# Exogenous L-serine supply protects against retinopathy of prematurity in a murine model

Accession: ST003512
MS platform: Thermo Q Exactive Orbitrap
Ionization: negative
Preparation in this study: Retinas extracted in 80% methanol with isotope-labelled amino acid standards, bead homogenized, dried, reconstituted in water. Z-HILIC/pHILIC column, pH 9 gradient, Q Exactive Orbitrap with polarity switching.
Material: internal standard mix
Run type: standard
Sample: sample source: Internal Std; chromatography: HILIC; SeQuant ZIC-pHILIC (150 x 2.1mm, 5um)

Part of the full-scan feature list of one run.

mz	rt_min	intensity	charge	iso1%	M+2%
327.1897	5.04	1.6e4	-	-	-
273.1094	5.04	1.4e4	-	-	-
85.0394	5.04	1.4e4	-	-	-
254.1148	5.04	1.3e4	-	-	-
203.8330	5.04	1.3e4	-	-	-
284.1254	5.04	1.3e4	-	-	-
161.0535	5.04	1.2e4	-	-	-
209.0567	5.04	1.2e4	-	-	-
86.0316	5.04	1.2e4	-	-	-
271.0939	5.04	1.1e4	-	-	-
313.1741	5.04	9.3e3	-	-	-
205.8312	5.04	8.3e3	-	-	-
91.0446	5.04	7.2e3	-	-	-
199.0974	5.06	1.6e4	-	-	-
629.3182	5.06	9.8e3	-	-	-
277.0005	5.06	9.5e3	-	-	-
280.1305	5.06	9.4e3	-	-	-
163.1113	5.06	9.0e3	-	-	-
107.0550	5.08	3.5e4	-	-	-
187.1073	5.08	1.3e4	-	-	-
471.1166	5.08	1.2e4	-	-	-
100.6920	5.08	1.1e4	-	-	-
309.1518	5.08	1.0e4	-	-	-
293.1783	5.08	8.9e3	-	-	-
254.0784	5.08	8.7e3	-	-	-
485.1328	5.10	2.8e4	-	-	-
499.1482	5.10	2.3e4	-	-	-
78.3943	5.10	2.0e4	-	-	-
254.1035	5.10	1.6e4	-	-	-
233.9230	5.10	1.5e4	-	-	-
279.1099	5.10	1.5e4	-	-	-
137.0260	5.10	1.4e4	-	-	-
195.9045	5.10	1.3e4	-	-	-
203.0754	5.10	1.3e4	-	-	-
353.2142	5.10	1.2e4	-	-	-
158.0583	5.10	1.2e4	-	-	-
906.2292	5.10	1.1e4	-	-	-
233.9834	5.10	1.1e4	-	-	-
78.3628	5.10	1.1e4	-	-	-
215.8364	5.12	3.3e4	-	-	-
94.9960	5.12	2.3e4	-	-	-
221.0294	5.12	1.6e4	-	-	-
226.0914	5.12	1.4e4	-	-	-
69.9256	5.12	1.4e4	-	-	-
88.4989	5.12	1.3e4	-	-	-
280.0941	5.12	1.2e4	-	-	-
323.1673	5.12	1.2e4	-	-	-
462.3636	5.12	1.2e4	-	-	-
82.0478	5.12	1.1e4	-	-	-
236.0930	5.12	1.1e4	-	-	-
100.6926	5.12	1.0e4	-	-	-
119.0392	5.12	8.4e3	-	-	-
132.0828	5.12	8.2e3	-	-	-
76.9565	5.12	6.5e3	-	-	-
141.0191	5.14	1.8e4	-	-	-
78.3937	5.14	1.7e4	-	-	-
217.8345	5.14	1.7e4	-	-	-
239.0674	5.14	1.5e4	-	-	-
111.0379	5.14	1.4e4	-	-	-
133.9981	5.14	1.4e4	-	-	-
245.0779	5.14	1.3e4	-	-	-
144.0188	5.14	1.2e4	-	-	-
93.0194	5.14	1.2e4	-	-	-
244.0938	5.14	8.6e3	-	-	-
156.9392	5.17	2.9e4	-	-	-
162.0293	5.17	2.5e4	-	-	-
135.0185	5.17	2.4e4	-	-	-
256.9599	5.17	2.3e4	-	-	-
136.0137	5.17	1.9e4	-	-	-
259.0937	5.17	1.8e4	-	-	-
244.0827	5.17	1.7e4	-	-	-
173.0566	5.17	1.6e4	-	-	-
258.0985	5.17	1.5e4	-	-	-
188.0644	5.17	1.4e4	-	-	-
174.0851	5.17	1.3e4	-	-	-
192.0512	5.17	1.2e4	-	-	-
281.1144	5.17	1.2e4	-	-	-
227.0924	5.17	1.1e4	-	-	-
234.9202	5.17	1.1e4	-	-	-
202.0801	5.17	1.1e4	-	-	-
263.1039	5.17	1.1e4	-	-	-
126.0546	5.17	1.1e4	-	-	-
271.1301	5.17	8.1e3	-	-	-
94.9963	5.19	1.7e4	-	-	-
112.9841	5.19	1.1e4	-	-	-
162.0531	5.19	1.1e4	-	-	-
255.3054	5.19	7.7e3	-	-	-
203.0671	5.21	1.2e4	-	-	-
126.0658	5.21	1.1e4	-	-	-
147.0741	5.21	1.1e4	-	-	-
109.0187	5.21	9.9e3	-	-	-
462.3566	5.21	8.8e3	-	-	-
172.0865	5.21	8.0e3	-	-	-
401.0768	5.23	1.9e4	-	-	-
299.1475	5.23	1.2e4	-	-	-
198.8636	5.23	1.2e4	-	-	-
178.0970	5.23	1.2e4	-	-	-
176.9278	5.23	1.2e4	-	-	-
165.0654	5.23	1.1e4	-	-	-
396.8639	5.23	1.1e4	-	-	-
